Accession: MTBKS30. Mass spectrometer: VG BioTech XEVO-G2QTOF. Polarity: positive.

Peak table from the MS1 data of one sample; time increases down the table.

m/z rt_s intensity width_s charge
251.195 411 1.4e2 2 -
403.227 412 2.6e2 4 -
153.127 412 2.2e2 4 -
139.983 412 1.2e2 4 -
140.994 412 1.2e2 2 -
497.219 412 1.2e2 3 -
156.991 412 1.7e2 6 -
128.952 412 1.7e2 3 -
190.956 412 1.4e2 4 -
186.981 412 1.2e2 4 -
520.200 413 2.4e2 4 -
195.992 413 1.4e2 3 -
567.217 413 1.2e2 5 -
142.123 413 2.2e2 4 -
293.206 413 1.6e2 2 -
171.134 413 1.6e2 3 -
102.013 413 1.5e2 3 -
631.291 413 1.4e2 3 -
285.289 413 2.2e2 3 -
148.059 413 1.6e2 6 -
211.169 413 1.5e2 4 -
149.933 413 1.2e2 4 -
469.260 415 3.2e2 2 -
671.341 415 2.7e2 4 -
532.331 415 2.6e2 4 -
534.232 415 2.4e2 4 -
689.345 415 2.1e2 3 -
504.292 415 2.1e2 5 -
441.299 415 2.1e2 4 -
199.136 415 1.6e2 3 -
253.216 415 1.6e2 3 -
405.281 415 1.6e2 3 -
283.173 415 1.4e2 3 -
653.325 415 1.4e2 3 -
147.931 415 1.4e2 4 -
169.085 415 2.1e2 4 -
469.251 415 1.4e2 4 -
181.121 415 3.4e2 3 -
672.357 415 2.2e2 3 -
211.166 416 1.8e2 4 -
184.985 416 3.1e2 5 -
91.504 416 1.9e2 4 -
90.505 416 1.9e2 1 -
193.161 416 1.6e2 4 -
188.958 416 1.3e2 1 -
171.993 416 1.3e2 2 -
689.354 416 1.2e2 5 -
228.195 416 3.5e2 5 -
169.977 416 2.7e2 10 -
223.987 416 2.1e2 4 -
171.147 416 1.6e2 4 -
301.285 417 4.0e2 3 -
630.255 417 3.3e2 2 -
141.981 417 1.6e2 2 -
147.928 417 1.5e2 2 -
199.168 417 1.2e2 7 -
224.165 417 2.1e2 3 -
111.521 417 3.0e2 5 -
143.041 417 2.3e2 2 -
223.171 417 1.6e2 1 -
295.226 417 1.3e2 5 -
158.153 418 3.0e2 4 -
153.127 418 2.0e2 1 -
301.280 418 1.9e2 1 -
675.259 418 1.8e2 2 -
534.207 418 1.2e2 1 -
102.008 418 1.2e2 1 -
130.007 418 3.1e2 6 -
130.969 418 2.1e2 1 -
211.168 418 1.5e2 2 -
142.123 418 1.9e2 1 -
149.931 418 1.5e2 1 -
149.133 418 1.5e2 3 -
169.119 418 1.2e2 3 -
367.188 418 1.2e2 2 -
147.932 418 2.1e2 1 -
113.016 418 1.3e2 8 -
182.962 419 2.2e2 6 -
171.148 419 1.4e2 2 -
533.234 419 2.2e2 1 -
130.048 419 2.0e2 2 -
90.504 419 3.2e2 3 -
139.988 419 3.1e2 2 -
190.959 419 1.5e2 3 -
195.992 420 2.2e2 2 -
449.111 420 1.2e2 1 -
156.990 420 2.0e2 3 -
167.142 420 1.5e2 4 -
290.268 420 1.1e2 3 -
223.065 420 2.0e2 1 -
211.175 420 1.3e2 2 -
110.019 421 3.1e2 5 -
148.061 421 2.1e2 2 -
171.144 421 1.4e2 3 -
143.038 421 2.2e2 3 -
186.983 421 1.6e2 2 -
130.007 421 3.7e2 2 -
130.967 421 1.6e2 3 -
321.292 421 3.0e2 2 -
295.224 421 1.4e2 3 -
223.058 422 1.7e2 1 -
223.990 422 1.4e2 1 -
321.286 422 3.3e2 1 -
441.310 422 1.3e2 2 -
405.283 422 2.7e2 1 -
102.013 422 2.4e2 1 -
149.931 422 1.8e2 2 -
110.021 423 2.1e2 4 -
182.965 423 1.2e2 5 -
539.274 423 2.7e2 1 -
295.231 423 1.4e2 3 -
405.269 423 1.3e2 1 -
153.128 423 2.3e2 1 -
188.955 423 1.8e2 6 -
186.979 423 1.7e2 1 -
142.125 423 1.4e2 4 -
423.293 423 2.7e2 4 -
143.036 423 1.5e2 1 -
130.962 423 1.5e2 5 -
91.506 424 1.8e2 1 -
167.142 424 1.5e2 3 -
199.031 424 1.3e2 6 -
128.950 426 2.5e2 2 -
214.089 426 1.8e2 3 -
112.516 426 1.8e2 3 -
449.106 426 1.5e2 1 -
148.061 426 1.7e2 5 -
94.045 426 1.5e2 2 -
190.954 426 2.2e2 2 -
102.012 426 1.7e2 5 -
110.018 427 3.0e2 4 -
229.196 427 2.3e2 1 -
185.156 427 2.1e2 2 -
186.956 427 1.9e2 4 -
163.043 427 1.5e2 1 -
154.992 427 1.4e2 1 -
295.218 427 1.3e2 3 -
156.988 427 1.3e2 3 -
211.170 427 1.2e2 4 -
153.125 427 1.4e2 1 -
167.139 427 1.4e2 2 -
149.133 427 1.7e2 3 -
142.121 428 1.4e2 4 -
293.213 428 1.2e2 3 -
156.994 429 1.3e2 2 -
195.995 429 1.2e2 3 -
142.124 429 2.0e2 1 -
589.220 429 1.8e2 1 -
163.039 429 2.6e2 2 -
153.126 429 2.5e2 1 -
185.153 429 1.6e2 1 -
169.980 429 1.5e2 2 -
163.148 430 1.8e2 2 -
112.520 430 1.4e2 3 -
529.184 430 3.2e2 3 -
589.214 430 3.8e2 3 -
90.505 430 2.9e2 2 -
223.988 430 1.3e2 3 -
190.957 430 1.7e2 7 -
295.227 431 1.3e2 3 -
131.534 431 1.2e2 7 -
141.982 431 2.4e2 2 -
224.167 431 1.7e2 1 -
149.929 431 1.4e2 2 -
590.207 431 1.3e2 3 -
148.063 431 1.2e2 3 -
128.950 431 1.8e2 8 -
91.501 431 1.2e2 2 -
110.020 431 3.3e2 5 -
112.516 431 1.8e2 3 -
225.183 432 2.0e2 2 -
199.165 432 1.8e2 1 -
186.957 432 2.0e2 5 -
223.984 432 1.2e2 2 -
224.168 432 2.0e2 1 -
253.217 432 2.0e2 11 -
130.963 432 1.5e2 1 -
167.143 433 2.1e2 6 -
188.957 433 1.6e2 4 -
153.128 433 1.4e2 1 -
185.152 433 1.6e2 4 -
163.034 433 1.6e2 1 -
467.248 433 4.0e2 4 -
449.101 433 1.4e2 5 -
186.981 433 1.9e2 7 -
142.121 434 1.8e2 2 -
169.979 434 1.8e2 3 -
130.047 434 1.3e2 1 -
468.235 434 1.4e2 3 -
523.196 434 1.2e2 3 -
91.504 434 2.1e2 3 -
140.996 434 1.3e2 2 -
130.964 436 2.1e2 3 -
295.224 436 2.1e2 4 -
467.243 436 4.1e2 4 -
130.050 436 1.8e2 2 -
143.041 436 1.3e2 3 -
171.138 436 1.3e2 3 -
253.180 436 1.2e2 3 -
343.296 436 2.3e2 3 -
